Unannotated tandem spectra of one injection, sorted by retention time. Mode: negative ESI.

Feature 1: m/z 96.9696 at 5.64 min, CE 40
+++ [> 40 %]: 78.9589 / 78.9667
++ [10–40 %]: 96.9695
+ [≤ 10 %]: 76.9700

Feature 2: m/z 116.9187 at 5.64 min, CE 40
+++ [> 40 %]: 99.9257

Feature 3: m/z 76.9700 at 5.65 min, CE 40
+++ [> 40 %]: 76.9700
+ [≤ 10 %]: 59.9673 / 59.9852

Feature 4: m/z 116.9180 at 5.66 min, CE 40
+++ [> 40 %]: 99.9258

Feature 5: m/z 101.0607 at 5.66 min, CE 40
+++ [> 40 %]: 73.0295
++ [10–40 %]: 69.7838
+ [≤ 10 %]: 57.1056 / 61.3122 / 74.5776

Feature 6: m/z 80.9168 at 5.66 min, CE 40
+++ [> 40 %]: 80.9168
++ [10–40 %]: 78.9591
+ [≤ 10 %]: 62.9640

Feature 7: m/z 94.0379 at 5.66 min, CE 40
+++ [> 40 %]: 76.9700 / 94.0378
+ [≤ 10 %]: 66.0350 / 75.9902

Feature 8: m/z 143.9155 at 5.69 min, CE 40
+++ [> 40 %]: 99.9258
++ [10–40 %]: 143.9158
+ [≤ 10 %]: 100.9258

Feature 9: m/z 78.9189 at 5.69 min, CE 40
+++ [> 40 %]: 78.9189 / 78.9590

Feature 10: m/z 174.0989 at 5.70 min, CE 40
+++ [> 40 %]: 156.0754 / 156.9462 / 174.0991
++ [10–40 %]: 75.0129 / 78.9589 / 155.9469
+ [≤ 10 %]: 99.8553 / 123.0056

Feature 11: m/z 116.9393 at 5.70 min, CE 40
+++ [> 40 %]: 99.9258

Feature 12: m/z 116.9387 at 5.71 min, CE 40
+++ [> 40 %]: 99.9258

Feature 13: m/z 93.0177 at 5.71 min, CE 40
+++ [> 40 %]: 74.9908 / 76.9877
++ [10–40 %]: 65.0396 / 73.0114

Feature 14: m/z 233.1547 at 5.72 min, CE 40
+++ [> 40 %]: 233.1547
+ [≤ 10 %]: 52.9104

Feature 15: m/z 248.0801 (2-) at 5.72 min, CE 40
+++ [> 40 %]: 184.0018 / 248.0800
++ [10–40 %]: 184.5050
+ [≤ 10 %]: 79.9573 / 98.9464 / 101.0212 / 176.9947 / 191.0093 / 207.0884 / 228.6012

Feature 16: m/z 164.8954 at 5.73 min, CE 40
+++ [> 40 %]: 149.0095 / 164.8955
++ [10–40 %]: 121.0295
+ [≤ 10 %]: 74.9906 / 91.0219 / 93.0009 / 93.0344 / 147.8925 / 150.0318

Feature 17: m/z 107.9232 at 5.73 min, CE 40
+++ [> 40 %]: 99.9258
++ [10–40 %]: 100.9258
+ [≤ 10 %]: 107.9231

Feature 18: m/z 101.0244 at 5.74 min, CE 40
+++ [> 40 %]: 57.0344 / 101.0242

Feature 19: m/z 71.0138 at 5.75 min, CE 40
+++ [> 40 %]: 71.0138
+ [≤ 10 %]: 53.0030

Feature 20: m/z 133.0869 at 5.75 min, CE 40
+++ [> 40 %]: 73.0294 / 115.9210

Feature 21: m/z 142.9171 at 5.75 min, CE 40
+++ [> 40 %]: 80.9167 / 99.9258
++ [10–40 %]: 99.0450 / 99.0812

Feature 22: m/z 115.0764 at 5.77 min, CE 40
+++ [> 40 %]: 99.9258

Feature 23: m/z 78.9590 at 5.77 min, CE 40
+++ [> 40 %]: 78.9189
++ [10–40 %]: 78.9590

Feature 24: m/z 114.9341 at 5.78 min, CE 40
+++ [> 40 %]: 114.9341
++ [10–40 %]: 97.9313
+ [≤ 10 %]: 71.0137 / 71.0501

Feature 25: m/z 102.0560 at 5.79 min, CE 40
+++ [> 40 %]: 73.0295 / 102.0558
+ [≤ 10 %]: 76.9716

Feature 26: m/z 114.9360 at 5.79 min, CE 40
+++ [> 40 %]: 114.9341
++ [10–40 %]: 97.9313
+ [≤ 10 %]: 71.0137 / 71.0502 / 97.0293

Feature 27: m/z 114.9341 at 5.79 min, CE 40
+++ [> 40 %]: 114.9342
++ [10–40 %]: 97.9313
+ [≤ 10 %]: 71.0503

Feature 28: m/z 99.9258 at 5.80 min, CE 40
+++ [> 40 %]: 99.9257
+ [≤ 10 %]: 58.0296 / 78.9399

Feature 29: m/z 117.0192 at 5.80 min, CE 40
+++ [> 40 %]: 99.9257

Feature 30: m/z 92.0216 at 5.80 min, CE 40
+++ [> 40 %]: 75.9902
++ [10–40 %]: 74.9908 / 75.9942 / 92.0207
+ [≤ 10 %]: 59.9669 / 60.9666 / 65.0144 / 69.9834

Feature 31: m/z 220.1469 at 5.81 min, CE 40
+++ [> 40 %]: 220.1470
++ [10–40 %]: 205.1236
+ [≤ 10 %]: 116.9289 / 117.9292 / 146.9070 / 148.0526 / 151.0155 / 157.9339 / 172.0030 / 202.8513

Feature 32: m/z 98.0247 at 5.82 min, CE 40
+++ [> 40 %]: 98.0247
++ [10–40 %]: 97.9313

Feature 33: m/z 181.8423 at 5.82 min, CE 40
+++ [> 40 %]: 181.8422
++ [10–40 %]: 100.9258
+ [≤ 10 %]: 78.9188 / 80.9165 / 96.9597 / 130.8528 / 167.0222

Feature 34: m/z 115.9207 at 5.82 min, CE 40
+++ [> 40 %]: 99.9257
++ [10–40 %]: 115.9207

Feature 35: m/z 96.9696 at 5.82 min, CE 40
+++ [> 40 %]: 78.9589 / 78.9667
++ [10–40 %]: 96.9694
+ [≤ 10 %]: 76.9700

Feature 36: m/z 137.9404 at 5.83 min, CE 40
+++ [> 40 %]: 108.0217
++ [10–40 %]: 111.9375 / 137.9407
+ [≤ 10 %]: 91.0188 / 92.0266

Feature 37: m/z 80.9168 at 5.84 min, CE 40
+++ [> 40 %]: 80.9169
+ [≤ 10 %]: 78.9591

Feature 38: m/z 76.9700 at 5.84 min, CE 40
+++ [> 40 %]: 76.9701
+ [≤ 10 %]: 59.9673 / 59.9851 / 61.9640

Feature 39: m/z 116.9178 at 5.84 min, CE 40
+++ [> 40 %]: 99.9258

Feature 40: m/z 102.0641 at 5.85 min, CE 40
+++ [> 40 %]: 73.0295 / 102.0640
+ [≤ 10 %]: 59.0139

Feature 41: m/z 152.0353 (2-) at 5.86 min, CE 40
+++ [> 40 %]: 152.0350
++ [10–40 %]: 122.0375
+ [≤ 10 %]: 80.5804 / 92.0221 / 103.5039 / 137.0197 / 143.7471 / 167.7924 / 232.2825 / 262.7814

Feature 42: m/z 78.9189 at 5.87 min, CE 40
+++ [> 40 %]: 78.9189
++ [10–40 %]: 78.9590

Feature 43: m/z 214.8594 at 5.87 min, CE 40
+++ [> 40 %]: 197.8566 / 214.8595
++ [10–40 %]: 114.9341 / 116.9285
+ [≤ 10 %]: 97.9314 / 99.9257 / 129.0670 / 197.8356

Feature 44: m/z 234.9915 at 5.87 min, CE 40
+++ [> 40 %]: 190.8490 / 220.1471
++ [10–40 %]: 99.0086 / 156.8947 / 208.8598
+ [≤ 10 %]: 99.9258 / 135.0665 / 177.0917 / 205.1230 / 216.8625

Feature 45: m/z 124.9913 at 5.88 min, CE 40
+++ [> 40 %]: 52.0628 / 62.9710 / 124.9909

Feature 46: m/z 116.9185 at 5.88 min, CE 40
+++ [> 40 %]: 99.9258

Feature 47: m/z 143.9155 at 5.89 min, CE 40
+++ [> 40 %]: 99.9258
++ [10–40 %]: 143.9149
+ [≤ 10 %]: 69.9095 / 79.0576

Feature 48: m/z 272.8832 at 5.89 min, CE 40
+++ [> 40 %]: 116.9285
++ [10–40 %]: 80.9168 / 272.8830
+ [≤ 10 %]: 99.9257 / 236.8619 / 254.8711

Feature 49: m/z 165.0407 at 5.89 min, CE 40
+++ [> 40 %]: 79.9574 / 149.0095
++ [10–40 %]: 121.0295 / 165.0411
+ [≤ 10 %]: 74.9908 / 75.0088 / 80.9653 / 93.0014 / 93.0347 / 147.8931

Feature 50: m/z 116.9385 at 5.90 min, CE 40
+++ [> 40 %]: 99.9258

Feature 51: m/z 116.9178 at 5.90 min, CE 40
+++ [> 40 %]: 99.9258

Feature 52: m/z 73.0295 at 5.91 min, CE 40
+++ [> 40 %]: 73.0295
+ [≤ 10 %]: 72.9931

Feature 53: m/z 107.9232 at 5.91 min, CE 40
+++ [> 40 %]: 99.9258
++ [10–40 %]: 100.9258
+ [≤ 10 %]: 107.9236

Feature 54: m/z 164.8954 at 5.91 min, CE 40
+++ [> 40 %]: 149.0096 / 164.8956
++ [10–40 %]: 121.0295
+ [≤ 10 %]: 74.9907 / 75.0085 / 91.0218 / 93.0013 / 93.0346 / 147.8930 / 150.0317

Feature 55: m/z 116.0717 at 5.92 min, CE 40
+++ [> 40 %]: 99.9258

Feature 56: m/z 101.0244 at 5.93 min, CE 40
+++ [> 40 %]: 57.0344 / 101.0244

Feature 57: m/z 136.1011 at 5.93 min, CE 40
+++ [> 40 %]: 109.9420 / 136.1010

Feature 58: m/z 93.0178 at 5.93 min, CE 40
+++ [> 40 %]: 73.0114 / 74.9907 / 76.9877
++ [10–40 %]: 65.0394

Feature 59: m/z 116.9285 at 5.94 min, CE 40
+++ [> 40 %]: 100.9258

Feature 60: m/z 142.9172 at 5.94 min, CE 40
+++ [> 40 %]: 80.9166 / 99.9261
++ [10–40 %]: 99.0451

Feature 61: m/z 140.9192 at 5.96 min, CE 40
+++ [> 40 %]: 78.9189
++ [10–40 %]: 123.0454

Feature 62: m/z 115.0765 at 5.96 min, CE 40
+++ [> 40 %]: 99.9258

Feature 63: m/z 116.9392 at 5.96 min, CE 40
+++ [> 40 %]: 99.9258

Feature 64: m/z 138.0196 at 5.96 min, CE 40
+++ [> 40 %]: 78.9591 / 109.0250 / 115.9208
++ [10–40 %]: 94.9904 / 97.0658 / 113.9349
+ [≤ 10 %]: 79.9573

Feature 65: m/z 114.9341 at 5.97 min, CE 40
+++ [> 40 %]: 114.9342
++ [10–40 %]: 97.9313
+ [≤ 10 %]: 71.0502 / 98.9874

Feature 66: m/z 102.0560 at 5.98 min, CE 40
+++ [> 40 %]: 73.0295 / 102.0561
+ [≤ 10 %]: 54.0490

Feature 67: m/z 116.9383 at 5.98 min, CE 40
+++ [> 40 %]: 99.9258

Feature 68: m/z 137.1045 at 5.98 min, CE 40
+++ [> 40 %]: 137.1045
+ [≤ 10 %]: 72.0433 / 90.0957 / 108.0217 / 111.9376

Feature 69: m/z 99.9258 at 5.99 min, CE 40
+++ [> 40 %]: 99.9258
+ [≤ 10 %]: 58.0297

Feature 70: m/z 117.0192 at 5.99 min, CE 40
+++ [> 40 %]: 99.9258

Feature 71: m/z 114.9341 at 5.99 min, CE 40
+++ [> 40 %]: 114.9341
++ [10–40 %]: 97.9314
+ [≤ 10 %]: 56.9336 / 71.0501

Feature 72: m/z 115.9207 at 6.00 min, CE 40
+++ [> 40 %]: 99.9258
++ [10–40 %]: 115.9207

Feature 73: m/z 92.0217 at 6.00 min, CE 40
+++ [> 40 %]: 75.9902
++ [10–40 %]: 74.9908 / 75.9943 / 92.0217
+ [≤ 10 %]: 59.9671 / 60.9667 / 65.0144

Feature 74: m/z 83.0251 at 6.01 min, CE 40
+++ [> 40 %]: 55.0187 / 83.0251

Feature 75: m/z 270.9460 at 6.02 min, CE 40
+++ [> 40 %]: 78.9189
++ [10–40 %]: 114.9341
+ [≤ 10 %]: 59.0137 / 66.9797 / 75.0513 / 89.9266 / 126.9050 / 167.0563 / 234.2839 / 236.7403

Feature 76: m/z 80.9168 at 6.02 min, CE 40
+++ [> 40 %]: 80.9168
+ [≤ 10 %]: 78.9590

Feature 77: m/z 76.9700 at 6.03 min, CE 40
+++ [> 40 %]: 76.9700
+ [≤ 10 %]: 59.9670 / 59.9851

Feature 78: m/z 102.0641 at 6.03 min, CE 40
+++ [> 40 %]: 73.0294 / 102.0641
+ [≤ 10 %]: 50.9230 / 71.9471

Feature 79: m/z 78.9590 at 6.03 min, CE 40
+++ [> 40 %]: 78.9188
++ [10–40 %]: 78.9590

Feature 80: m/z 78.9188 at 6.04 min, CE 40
+++ [> 40 %]: 78.9189
++ [10–40 %]: 78.9590

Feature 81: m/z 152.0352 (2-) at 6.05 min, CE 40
+++ [> 40 %]: 152.0350
++ [10–40 %]: 122.0373
+ [≤ 10 %]: 78.9587 / 80.9650 / 90.9229 / 92.0219 / 108.9333 / 121.9781 / 137.0198 / 164.2202

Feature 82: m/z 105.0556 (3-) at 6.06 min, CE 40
+++ [> 40 %]: 59.0136
++ [10–40 %]: 61.0293 / 75.0089 / 78.9589 / 231.6330
+ [≤ 10 %]: 58.0255 / 70.0651 / 130.2438 / 158.7724 / 245.7937

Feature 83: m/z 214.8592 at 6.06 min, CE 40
+++ [> 40 %]: 197.8566 / 214.8592
++ [10–40 %]: 114.9341 / 116.9284
+ [≤ 10 %]: 97.9312 / 98.9385 / 99.9257 / 197.8258

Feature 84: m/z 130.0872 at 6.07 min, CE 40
+++ [> 40 %]: 130.0872

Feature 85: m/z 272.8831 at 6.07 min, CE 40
+++ [> 40 %]: 116.9284
++ [10–40 %]: 80.9168 / 272.8831
+ [≤ 10 %]: 99.9259 / 115.9205 / 236.8625 / 254.8754

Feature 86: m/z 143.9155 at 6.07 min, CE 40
+++ [> 40 %]: 99.9257
+ [≤ 10 %]: 143.9156

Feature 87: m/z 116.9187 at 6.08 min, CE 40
+++ [> 40 %]: 99.9257

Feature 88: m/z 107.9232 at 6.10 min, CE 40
+++ [> 40 %]: 99.9257
+ [≤ 10 %]: 100.9258

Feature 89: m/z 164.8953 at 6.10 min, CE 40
+++ [> 40 %]: 149.0095 / 164.8955
++ [10–40 %]: 121.0295
+ [≤ 10 %]: 74.9908 / 75.0086 / 78.9590 / 91.0219 / 93.0345 / 137.0244 / 147.8923

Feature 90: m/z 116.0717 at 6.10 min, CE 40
+++ [> 40 %]: 99.9257

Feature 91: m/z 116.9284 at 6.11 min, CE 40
+++ [> 40 %]: 100.9258
+ [≤ 10 %]: 62.2884

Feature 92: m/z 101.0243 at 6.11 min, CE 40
+++ [> 40 %]: 57.0344 / 101.0244

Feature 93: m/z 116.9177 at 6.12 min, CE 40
+++ [> 40 %]: 99.9257

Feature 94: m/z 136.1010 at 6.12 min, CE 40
+++ [> 40 %]: 109.9419
++ [10–40 %]: 136.1008
+ [≤ 10 %]: 80.9650 / 93.0345 / 93.0457 / 108.0219

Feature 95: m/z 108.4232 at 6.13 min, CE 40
+++ [> 40 %]: 99.9257
++ [10–40 %]: 67.0301 / 90.9237 / 100.9259
+ [≤ 10 %]: 101.9238 / 102.9960

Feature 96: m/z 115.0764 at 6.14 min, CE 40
+++ [> 40 %]: 99.9257

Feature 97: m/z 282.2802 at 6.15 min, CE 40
+++ [> 40 %]: 282.2805
++ [10–40 %]: 78.9587
+ [≤ 10 %]: 79.0108

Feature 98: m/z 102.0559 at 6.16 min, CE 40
+++ [> 40 %]: 73.0294 / 102.0560
+ [≤ 10 %]: 57.8968

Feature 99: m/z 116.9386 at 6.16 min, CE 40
+++ [> 40 %]: 99.9257

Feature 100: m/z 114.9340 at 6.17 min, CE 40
+++ [> 40 %]: 114.9341
++ [10–40 %]: 97.9313
+ [≤ 10 %]: 71.0139 / 71.0503

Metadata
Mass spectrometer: Thermo Q Exactive HF-X Orbitrap
Run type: pooled QC
Method: data-dependent MS/MS, negative mode
This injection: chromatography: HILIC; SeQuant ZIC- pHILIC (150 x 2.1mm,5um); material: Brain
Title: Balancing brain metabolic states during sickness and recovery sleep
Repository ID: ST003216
